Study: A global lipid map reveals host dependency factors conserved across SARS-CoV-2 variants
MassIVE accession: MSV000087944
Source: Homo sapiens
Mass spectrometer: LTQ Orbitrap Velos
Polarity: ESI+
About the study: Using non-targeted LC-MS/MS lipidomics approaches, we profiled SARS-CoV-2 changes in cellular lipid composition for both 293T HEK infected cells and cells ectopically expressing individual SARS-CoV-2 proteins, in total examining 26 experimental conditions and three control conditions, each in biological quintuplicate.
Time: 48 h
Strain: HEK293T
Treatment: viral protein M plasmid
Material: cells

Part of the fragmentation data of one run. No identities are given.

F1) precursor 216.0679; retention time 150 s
84.9950[100%]
86.0255[65%]
128.1006[83%]
141.0531[57%]

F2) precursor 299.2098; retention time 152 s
198.2146[100%]
199.1822[23%]
243.1820[7%]
253.2298[12%]
256.2217[9%]
267.2368[11%]
268.3097[40%]
271.3038[12%]
281.2351[27%]
282.2602[14%]

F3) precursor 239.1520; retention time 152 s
92.1233[7%]
99.9952[6%]
116.1359[6%]
133.0869[100%]
151.0968[13%]
177.1128[18%]
203.7962[7%]
239.1493[24%]

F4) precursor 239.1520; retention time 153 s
89.0329[53%]
133.0135[100%]
151.0040[13%]
177.0276[40%]
195.1446[12%]
221.1961[8%]
222.1590[7%]

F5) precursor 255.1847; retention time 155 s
105.0617[10%]
128.9331[9%]
173.0393[29%]
181.0941[9%]
187.0009[100%]
194.2301[15%]
195.2515[27%]
209.2400[59%]
210.0347[23%]
237.2502[75%]

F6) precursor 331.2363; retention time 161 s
185.0476[100%]
187.0947[10%]
199.1076[15%]
256.2480[11%]

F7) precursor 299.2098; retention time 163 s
155.1675[14%]
198.1098[100%]
210.2168[12%]
217.0857[7%]
229.2735[7%]
255.0462[16%]
256.1618[11%]
267.1129[20%]
281.2734[25%]
282.1667[18%]

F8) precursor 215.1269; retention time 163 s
94.9712[10%]
99.0775[5%]
141.2099[22%]
169.2294[29%]
197.1819[100%]

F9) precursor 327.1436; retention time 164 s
89.1223[21%]
133.1349[69%]
155.0872[9%]
175.0117[23%]
177.1567[12%]
199.1685[14%]
251.1017[100%]
266.1520[36%]
295.2242[9%]
309.2568[29%]

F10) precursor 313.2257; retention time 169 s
169.1376[13%]
171.1722[33%]
199.2242[10%]
201.1866[100%]
239.2538[9%]
252.1686[37%]
257.3029[12%]
268.2176[27%]
285.3026[7%]
295.2183[9%]

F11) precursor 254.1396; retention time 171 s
150.0908[13%]
187.0423[16%]
194.8821[27%]
219.1346[18%]
222.2033[22%]
236.2729[100%]
237.1319[27%]

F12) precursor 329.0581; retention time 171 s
88.1147[5%]
117.1363[12%]
237.2940[7%]
247.0905[10%]
251.0933[28%]
252.8913[54%]
268.3171[100%]
283.2523[12%]
287.0833[39%]
311.1092[78%]

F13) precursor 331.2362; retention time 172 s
185.1152[100%]
187.1354[14%]
199.1900[13%]
253.0778[8%]
255.0071[9%]
270.3022[6%]
313.3022[19%]

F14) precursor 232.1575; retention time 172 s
89.0130[15%]
107.0424[100%]
170.1528[25%]
173.1510[6%]
214.2322[5%]

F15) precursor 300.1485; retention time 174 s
71.0441[14%]
112.1028[11%]
117.1068[19%]
170.9947[10%]
198.0816[48%]
219.1634[11%]
257.2793[11%]
281.3215[10%]
282.3107[55%]
283.2073[100%]

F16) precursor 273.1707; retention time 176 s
96.9394[19%]
151.0134[44%]
157.1893[58%]
171.0819[54%]
191.2128[22%]
205.1178[41%]
211.2086[45%]
237.2605[30%]
245.1959[35%]
255.1634[100%]

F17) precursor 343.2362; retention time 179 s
116.0240[5%]
199.1241[17%]
201.1076[100%]
282.2173[21%]

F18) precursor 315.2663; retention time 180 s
254.2129[100%]
315.2657[39%]

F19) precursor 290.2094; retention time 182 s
93.9043[100%]
233.0047[96%]

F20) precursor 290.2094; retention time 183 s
73.9913[22%]
118.1476[8%]
128.8362[27%]
145.0720[23%]
163.1898[21%]
204.8586[5%]
248.2650[7%]
273.1609[100%]

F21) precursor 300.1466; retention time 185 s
88.1003[7%]
116.0965[8%]
236.2256[16%]
238.2384[13%]
253.0749[34%]
258.3169[53%]
264.7705[11%]
268.2659[69%]
282.3406[74%]
283.2827[100%]

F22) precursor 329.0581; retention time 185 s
174.9325[8%]
219.0417[9%]
237.2215[16%]
247.0410[7%]
251.0756[24%]
253.0665[32%]
268.2759[42%]
287.2944[9%]
297.1147[9%]
311.1194[100%]

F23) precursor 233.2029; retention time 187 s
100.0942[10%]
108.0267[20%]
145.1428[13%]
151.1520[100%]
172.1342[6%]
173.1441[38%]
176.8866[4%]
217.0114[15%]
219.0949[21%]

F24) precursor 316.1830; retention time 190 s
99.1207[1%]
117.1233[1%]
120.1513[1%]
128.9540[3%]
144.0239[1%]
234.9196[1%]
254.2126[2%]
255.2166[16%]
259.9465[1%]
316.1828[100%]

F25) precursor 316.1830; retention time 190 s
102.1397[4%]
184.0453[7%]
241.1397[4%]
254.1910[20%]
255.2551[100%]
257.1511[5%]
280.3296[6%]
298.2351[21%]

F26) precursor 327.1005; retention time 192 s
133.0321[12%]
135.0532[13%]
175.0498[14%]
245.0457[60%]
250.9439[100%]
253.1503[12%]
291.1228[11%]
298.9951[11%]
309.3226[31%]
310.2296[13%]

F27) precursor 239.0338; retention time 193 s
72.0775[100%]
81.0473[14%]
88.1081[85%]
113.0973[10%]
133.1441[60%]
146.0794[12%]
152.8707[10%]
179.0743[9%]
195.1837[29%]
221.2086[25%]

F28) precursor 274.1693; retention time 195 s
60.0705[8%]
139.1492[5%]
172.1604[100%]
216.2674[16%]
255.9164[31%]
256.9209[21%]

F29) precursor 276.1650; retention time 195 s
88.0361[13%]
97.9686[6%]
139.1521[10%]
158.1265[9%]
163.2036[18%]
164.0700[9%]
171.1549[51%]
218.2379[100%]
240.0763[14%]
259.1747[10%]

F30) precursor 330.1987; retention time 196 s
95.9926[1%]
98.0606[1%]
157.9239[1%]
181.0619[1%]
312.2099[1%]
315.2589[1%]
330.1986[100%]

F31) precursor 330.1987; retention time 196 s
230.2219[13%]
248.0322[13%]
254.1117[11%]
271.2827[11%]
272.2209[29%]
288.1111[10%]
294.2797[14%]
298.0385[15%]
312.3082[100%]
313.3135[63%]

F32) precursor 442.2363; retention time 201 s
129.0881[9%]
315.2689[15%]
357.2778[29%]
384.3817[16%]
406.2571[76%]
407.2122[10%]
422.0841[14%]
424.4676[34%]
425.3617[100%]
426.2825[10%]

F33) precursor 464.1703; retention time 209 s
120.8649[7%]
248.1973[12%]
347.2894[7%]
378.9435[22%]
388.1308[7%]
403.4261[12%]
406.3518[7%]
431.5229[6%]
446.2227[40%]
447.2751[100%]

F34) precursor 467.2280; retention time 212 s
228.9467[26%]
255.2523[30%]
303.1186[36%]
309.1922[28%]
385.1301[100%]
407.2489[34%]
409.3539[39%]
448.2560[28%]
449.2947[72%]
467.2236[66%]

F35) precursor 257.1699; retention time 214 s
92.9423[44%]
142.0952[31%]
157.9721[19%]
163.1181[26%]
170.1990[26%]
175.1294[37%]
196.1084[46%]
229.9050[18%]
238.2196[33%]
239.1301[100%]

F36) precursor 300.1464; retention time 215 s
147.0742[10%]
192.0611[13%]
198.2340[10%]
239.2154[30%]
242.0589[14%]
254.1173[40%]
268.3178[42%]
270.1869[10%]
281.1576[13%]
283.2303[100%]

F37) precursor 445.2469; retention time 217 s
155.0188[51%]
173.0376[44%]
217.1095[100%]
255.1397[58%]
317.2455[30%]
345.1873[83%]
363.0605[17%]
401.2027[68%]
427.2831[49%]
429.1125[51%]

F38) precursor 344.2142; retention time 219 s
282.2268[82%]
283.1635[100%]
326.3242[7%]
327.2436[20%]

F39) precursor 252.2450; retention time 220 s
116.8730[7%]
125.1139[40%]
133.0892[6%]
176.0584[12%]
181.1667[22%]
182.2138[12%]
195.2434[14%]
207.2458[100%]
234.9413[25%]

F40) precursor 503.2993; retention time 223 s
264.2671[23%]
335.7446[6%]
421.1518[15%]
427.3666[4%]
431.1318[6%]
431.9496[6%]
442.3479[19%]
485.2849[17%]
486.3706[100%]
494.6631[6%]

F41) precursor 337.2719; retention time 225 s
111.0300[16%]
137.1389[19%]
171.0838[18%]
269.1450[25%]
279.0595[19%]
279.6968[29%]
291.2884[20%]
292.3123[21%]
319.2475[100%]
320.3129[38%]

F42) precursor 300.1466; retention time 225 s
107.1473[1%]
133.0655[2%]
141.8901[1%]
207.8966[1%]
254.2140[2%]
258.3165[1%]
268.2632[1%]
289.0833[1%]
300.1462[100%]

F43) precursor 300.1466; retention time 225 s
106.0833[13%]
117.0465[12%]
137.0731[12%]
143.1142[13%]
211.2187[25%]
230.1544[13%]
254.2596[23%]
280.0250[11%]
282.2150[100%]
283.2946[40%]

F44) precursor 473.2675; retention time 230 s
358.3203[16%]
372.1471[22%]
390.8813[15%]
413.2974[47%]
415.3373[80%]
417.5016[18%]
431.4292[21%]
437.2171[28%]
455.1777[70%]
456.4716[100%]

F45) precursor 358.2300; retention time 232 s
146.0835[1%]
177.0742[1%]
191.1076[4%]
223.1154[1%]
245.7343[1%]
259.1192[1%]
293.2823[1%]
300.8451[1%]
323.9654[1%]
358.2299[100%]

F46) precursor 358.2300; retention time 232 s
172.9527[8%]
191.1538[100%]
284.3195[23%]
285.1828[12%]
297.9016[9%]
311.1211[6%]
317.0394[40%]
323.2152[13%]
340.3683[27%]
341.2655[19%]

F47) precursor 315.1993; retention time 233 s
187.0839[100%]
227.1630[5%]
254.2361[20%]
269.1698[14%]

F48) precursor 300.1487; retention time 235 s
151.8718[1%]
157.0102[1%]
159.0089[1%]
163.8867[1%]
200.1967[1%]
293.2285[1%]
294.8771[1%]
300.1465[100%]

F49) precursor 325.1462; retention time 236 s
135.0731[8%]
142.9131[100%]
179.1893[8%]
241.1082[10%]
274.0411[8%]
279.1871[10%]
281.1865[15%]
289.2608[11%]
290.1974[13%]
307.2135[19%]

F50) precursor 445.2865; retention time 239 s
164.9116[29%]
325.1511[54%]
338.3218[11%]
362.9704[48%]
385.3480[24%]
386.3013[14%]
387.2848[91%]
427.1407[35%]
429.0179[100%]
436.9351[12%]

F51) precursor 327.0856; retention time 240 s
98.9848[9%]
116.0713[52%]
144.9352[5%]
174.9937[4%]
194.0105[100%]
327.0809[31%]

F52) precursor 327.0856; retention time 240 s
116.0279[100%]
142.9632[6%]
193.9863[68%]
227.0550[5%]
250.9828[41%]
267.2019[4%]
269.1943[12%]

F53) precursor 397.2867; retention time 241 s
117.1459[100%]
267.1372[6%]
270.0775[7%]
271.1500[69%]
315.0303[9%]
316.3164[9%]
336.8979[11%]
339.2451[46%]
379.2991[12%]
380.2781[10%]

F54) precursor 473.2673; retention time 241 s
197.0916[38%]
399.1982[28%]
408.7275[36%]
413.0603[62%]
414.6800[64%]
415.3231[79%]
455.3950[100%]
456.3131[83%]
460.9337[38%]
467.4768[77%]

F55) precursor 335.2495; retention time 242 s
238.2180[91%]
274.1950[100%]
299.2709[5%]
335.2481[28%]

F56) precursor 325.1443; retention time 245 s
135.1155[16%]
137.1049[10%]
142.9608[100%]
187.1244[22%]
233.2606[10%]
264.1961[8%]
280.1078[8%]
282.3170[12%]
290.3363[19%]
307.2271[66%]

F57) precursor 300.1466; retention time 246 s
238.2642[100%]
268.3328[12%]
282.2811[30%]
283.2050[17%]

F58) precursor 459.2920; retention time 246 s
239.0264[68%]
240.8745[11%]
295.1624[40%]
399.3385[6%]
401.0716[100%]
441.3179[6%]
442.2435[71%]

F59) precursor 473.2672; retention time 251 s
248.9533[64%]
267.1082[35%]
359.3672[45%]
386.1331[31%]
400.2102[40%]
413.0357[100%]
415.1738[100%]
437.2445[62%]
439.1955[77%]
456.4303[50%]

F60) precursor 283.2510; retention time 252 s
58.9924[11%]
116.0205[82%]
133.0326[20%]
185.1728[16%]
219.1255[40%]
223.2049[13%]
225.0279[9%]
240.2856[11%]
265.1718[100%]
266.3177[22%]
